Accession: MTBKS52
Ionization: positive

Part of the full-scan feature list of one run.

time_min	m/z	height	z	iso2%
15.57	604.588	3.5e1	-	-
15.57	110.972	1.0e1	-	-
15.58	165.996	3.4e1	-	-
15.58	508.490	3.3e1	-	-
15.58	609.620	1.8e1	-	-
15.58	100.961	1.5e1	-	-
15.58	157.000	1.2e1	-	-
15.58	576.551	3.5e1	-	-
15.58	674.672	2.1e1	-	-
15.58	546.526	1.9e1	-	-
15.58	183.968	1.2e1	-	-
15.58	730.719	1.2e1	-	-
15.58	655.602	1.1e1	-	-
15.59	568.589	3.2e1	-	-
15.59	562.543	3.1e1	-	-
15.59	102.129	2.5e1	-	-
15.59	927.269	2.3e1	-	-
15.59	560.523	2.3e1	-	-
15.59	616.593	2.1e1	-	-
15.60	507.287	2.9e1	-	-
15.60	453.793	2.1e1	-	-
15.60	692.668	2.0e1	-	-
15.60	617.596	1.6e1	-	-
15.60	645.607	1.6e1	-	-
15.60	651.665	1.4e1	-	-
15.60	514.533	1.2e1	-	-
15.61	114.017	1.6e1	-	-
15.61	708.692	1.5e1	-	-
15.61	167.992	1.2e1	-	-
15.62	564.567	4.1e1	-	-
15.62	594.599	3.9e1	-	-
15.62	223.993	3.4e1	-	-
15.62	512.517	2.2e1	-	-
15.62	102.133	1.7e1	-	-
15.63	115.968	2.9e1	-	-
15.63	535.515	1.6e1	-	-
15.63	413.281	1.4e1	-	-
15.63	313.900	8.4e0	-	-
15.64	550.539	3.8e1	-	-
15.64	536.521	3.2e1	-	-
15.64	612.559	2.2e1	-	-
15.64	513.532	1.1e1	-	-
15.64	113.517	9.1e0	-	-
15.64	111.901	5.1e0	-	-
15.64	580.595	3.9e1	-	-
15.64	620.617	3.2e1	-	-
15.64	510.511	3.1e1	-	-
15.64	577.563	2.3e1	-	-
15.64	635.637	2.0e1	-	-
15.64	670.608	1.4e1	-	-
15.65	284.921	3.6e1	-	-
15.65	622.638	3.5e1	-	-
15.65	508.499	2.7e1	-	-
15.65	524.517	2.5e1	-	-
15.65	642.613	1.9e1	-	-
15.65	664.678	1.8e1	-	-
15.65	700.701	8.1e0	-	-
15.65	663.492	6.1e0	-	-
15.66	217.110	1.1e1	-	-
15.66	531.388	9.6e0	-	-
15.66	125.974	7.1e0	-	-
15.67	496.504	1.7e1	-	-
15.67	668.639	1.6e1	-	-
15.67	684.660	1.3e1	-	-
15.67	117.963	1.0e1	-	-
15.68	554.565	3.7e1	-	-
15.68	548.520	2.9e1	-	-
15.68	680.696	1.9e1	-	-
15.68	508.280	6.1e0	-	-
15.69	606.618	3.8e1	-	-
15.69	607.595	2.1e1	-	-
15.69	563.534	2.1e1	-	-
15.69	676.690	2.0e1	-	-
15.69	660.654	1.9e1	-	-
15.69	186.983	3.5e1	-	-
15.69	648.645	2.9e1	-	-
15.69	574.532	2.8e1	-	-
15.69	700.644	1.8e1	-	-
15.69	626.649	1.4e1	-	-
15.69	136.029	8.1e0	-	-
15.69	731.711	6.8e0	-	-
15.70	245.887	2.9e1	-	-
15.70	565.566	2.9e1	-	-
15.70	522.518	2.8e1	-	-
15.70	526.541	2.3e1	-	-
15.70	587.522	1.3e1	-	-
15.70	486.507	7.1e0	-	-
15.71	578.573	4.1e1	-	-
15.71	100.012	3.3e1	-	-
15.71	664.688	2.4e1	1	-
15.71	630.613	2.2e1	-	-
15.71	555.566	1.5e1	-	-
15.71	506.474	1.4e1	-	-
15.71	142.986	1.3e1	-	-
15.71	147.937	8.1e0	-	-
15.71	500.519	8.1e0	-	-
15.72	538.545	3.9e1	-	-
15.72	384.353	3.0e1	-	-
15.72	644.629	2.6e1	-	-
15.72	650.669	2.5e1	-	-
15.72	512.531	2.5e1	-	-
15.72	652.684	2.1e1	-	-
15.73	600.558	1.8e1	-	-
15.73	688.679	1.5e1	-	-
15.73	100.964	1.3e1	-	-
15.73	696.626	1.3e1	-	-
15.73	557.579	8.5e0	-	-
15.73	109.522	6.1e0	-	-
15.74	576.565	3.5e1	-	-
15.74	145.955	2.7e1	-	-
15.74	628.573	1.8e1	-	-
15.74	556.587	1.7e1	-	-
15.74	690.711	1.6e1	-	-
15.74	558.513	1.1e1	-	-
15.74	158.978	6.1e0	-	-
15.75	602.572	3.0e1	-	-
15.75	684.647	1.7e1	-	-
15.75	494.463	1.7e1	-	-
15.75	715.191	1.7e1	-	-
15.75	642.593	1.4e1	-	-
15.75	113.516	8.1e0	-	-
15.75	691.694	1.1e1	-	-
15.75	302.906	9.1e0	-	-
15.76	608.624	3.3e1	-	-
15.76	145.962	2.8e1	-	-
15.76	114.012	1.3e1	-	-
15.76	654.322	5.1e0	-	-
15.77	564.564	3.6e1	-	-
15.77	632.622	3.6e1	-	-
15.77	662.665	2.8e1	-	-
15.77	509.477	1.4e1	-	-
15.77	429.396	1.2e1	-	-
15.78	582.587	3.3e1	-	-
15.78	245.886	2.9e1	-	-
15.78	496.480	1.9e1	-	-
15.79	634.631	3.0e1	-	-
15.79	588.550	2.8e1	-	-
15.79	596.607	2.6e1	-	-
15.79	702.677	1.8e1	-	-
15.79	453.810	1.8e1	-	-
15.79	561.512	1.4e1	-	-
15.79	527.539	1.4e1	-	-
15.79	657.616	1.2e1	-	-
15.79	533.501	8.1e0	-	-
15.80	614.575	2.4e1	-	-
15.80	549.523	1.8e1	-	-
15.80	732.744	1.1e1	-	-
15.80	124.968	5.1e0	-	-
15.80	560.531	2.6e1	-	-
15.80	526.551	2.4e1	-	-
15.80	674.675	2.1e1	-	-
15.80	511.515	1.5e1	-	-
15.80	665.688	1.3e1	-	-
15.80	114.019	1.2e1	-	-
15.81	554.573	3.8e1	-	-
15.81	146.983	3.0e1	-	-
15.81	686.653	2.0e1	-	-
15.81	137.965	7.1e0	-	-
15.82	524.518	3.6e1	1	-
15.82	186.985	3.0e1	-	-
15.82	512.524	2.6e1	-	-
15.82	284.911	2.1e1	-	-
15.82	695.686	1.5e1	-	-
15.82	136.025	1.4e1	-	-
15.82	286.917	1.4e1	-	-
15.82	100.961	1.2e1	-	-
15.83	596.628	3.4e1	-	-
15.83	223.998	3.2e1	-	-
15.83	648.644	3.2e1	-	-
15.83	593.579	2.6e1	-	-
15.83	588.568	2.4e1	-	-
15.83	101.511	1.9e1	-	-
15.83	619.616	1.9e1	-	-
15.83	542.553	1.6e1	-	-
15.84	622.638	3.6e1	-	-
15.84	636.654	3.5e1	-	-
15.84	645.623	1.7e1	-	-
15.84	102.091	1.1e1	-	-
15.84	170.096	6.6e0	-	-
15.85	602.575	2.8e1	-	-
15.85	607.610	2.7e1	-	-
15.85	565.552	2.1e1	-	-
15.85	110.017	8.1e0	-	-
15.85	557.482	8.1e0	-	-
15.86	576.561	3.6e1	-	-
15.86	595.608	2.4e1	-	-
15.86	494.495	1.7e1	-	-
15.86	625.649	1.7e1	-	-
15.86	680.705	1.6e1	-	-
15.86	700.680	1.4e1	-	-
15.86	590.574	4.1e1	-	-
15.86	146.986	3.5e1	-	-
15.86	526.539	2.4e1	-	-
15.86	668.645	2.0e1	-	-
15.86	677.683	1.5e1	-	-
15.86	544.479	1.4e1	-	-
15.86	928.244	1.1e1	-	-
15.87	604.591	3.9e1	-	-
15.87	562.554	3.3e1	-	-
15.87	536.529	3.2e1	-	-
